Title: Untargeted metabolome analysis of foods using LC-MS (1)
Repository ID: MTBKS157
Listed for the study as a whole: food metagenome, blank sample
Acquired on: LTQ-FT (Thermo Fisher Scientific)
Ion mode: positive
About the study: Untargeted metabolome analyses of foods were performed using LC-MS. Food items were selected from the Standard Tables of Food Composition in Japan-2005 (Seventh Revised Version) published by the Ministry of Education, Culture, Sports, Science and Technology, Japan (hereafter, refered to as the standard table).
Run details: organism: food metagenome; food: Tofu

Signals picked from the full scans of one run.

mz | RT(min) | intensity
1205.061 | 54.94 | 1.9e4
625.297 | 55.00 | 1.5e5
1249.587 | 55.00 | 3.9e4
1040.773 | 55.00 | 3.9e4
829.459 | 55.00 | 3.7e4
593.151 | 55.00 | 3.6e4
1040.524 | 55.00 | 2.7e4
1204.539 | 55.00 | 2.3e4
481.268 | 55.07 | 1.5e5
500.778 | 55.07 | 1.0e5
960.027 | 55.07 | 1.0e5
633.400 | 55.07 | 9.1e4
986.483 | 55.07 | 6.0e4
548.251 | 55.07 | 5.2e4
1105.584 | 55.07 | 5.1e4
527.739 | 55.07 | 5.1e4
519.751 | 55.07 | 5.0e4
462.254 | 55.07 | 4.8e4
615.390 | 55.07 | 4.0e4
959.868 | 55.07 | 3.6e4
795.453 | 55.07 | 3.6e4
959.156 | 55.07 | 3.1e4
535.240 | 55.07 | 2.9e4
960.176 | 55.07 | 2.9e4
987.994 | 55.07 | 2.6e4
960.788 | 55.07 | 2.6e4
961.044 | 55.07 | 2.5e4
1091.567 | 55.11 | 1.5e5
959.297 | 55.11 | 5.6e4
491.772 | 55.11 | 3.7e4
981.516 | 55.11 | 2.8e4
481.770 | 55.11 | 2.8e4
815.476 | 55.11 | 2.5e4
979.511 | 55.11 | 2.2e4
612.650 | 55.11 | 2.0e4
198.185 | 55.11 | 1.9e4
1287.608 | 55.15 | 1.1e5
1186.600 | 55.18 | 8.4e4
1342.124 | 55.18 | 4.0e4
964.810 | 55.18 | 2.4e4
1206.592 | 55.18 | 2.2e4
517.716 | 55.18 | 1.9e4
1123.556 | 55.22 | 7.0e4
331.102 | 55.22 | 2.9e4
1436.645 | 55.22 | 2.8e4
1425.642 | 55.22 | 2.5e4
735.841 | 55.22 | 2.4e4
725.285 | 55.26 | 9.7e4
247.081 | 55.26 | 4.4e4
717.298 | 55.26 | 4.3e4
1404.169 | 55.26 | 3.0e4
843.093 | 55.26 | 2.6e4
1120.595 | 55.26 | 2.2e4
1061.041 | 55.26 | 2.0e4
1367.626 | 55.26 | 1.9e4
612.643 | 55.26 | 1.9e4
949.073 | 55.31 | 4.5e4
462.160 | 55.31 | 3.7e4
748.285 | 55.31 | 2.3e4
943.748 | 55.31 | 2.3e4
1288.114 | 55.35 | 3.1e4
1424.640 | 55.35 | 2.7e4
967.412 | 55.35 | 1.9e4
1337.642 | 55.38 | 8.5e4
624.306 | 55.38 | 6.6e4
651.410 | 55.38 | 4.9e4
1287.133 | 55.38 | 3.3e4
1337.633 | 55.43 | 7.1e4
379.123 | 55.43 | 4.1e4
915.497 | 55.43 | 3.9e4
1121.537 | 55.43 | 3.1e4
1179.572 | 55.43 | 2.2e4
1163.087 | 55.43 | 1.9e4
989.497 | 55.48 | 1.1e5
1451.629 | 55.48 | 6.8e4
1121.555 | 55.48 | 3.4e4
1029.531 | 55.48 | 2.7e4
829.459 | 55.48 | 2.1e4
547.144 | 55.48 | 2.0e4
446.166 | 55.48 | 1.9e4
1270.615 | 55.59 | 2.1e4
633.292 | 55.62 | 1.6e5
593.151 | 55.62 | 3.1e4
1387.647 | 55.65 | 5.2e4
946.512 | 55.65 | 2.4e4
1382.661 | 55.65 | 2.2e4
1233.595 | 55.69 | 8.2e4
1380.147 | 55.69 | 6.1e4
596.288 | 55.69 | 4.6e4
1069.530 | 55.69 | 2.4e4
1191.587 | 55.69 | 2.1e4
307.102 | 55.69 | 2.0e4
666.318 | 55.71 | 1.3e5
668.293 | 55.71 | 2.4e4
1331.630 | 55.71 | 2.0e4
625.298 | 55.74 | 2.3e4
1045.555 | 55.78 | 1.4e5
1089.584 | 55.78 | 1.4e5
645.312 | 55.81 | 1.2e5
1257.596 | 55.81 | 2.9e4
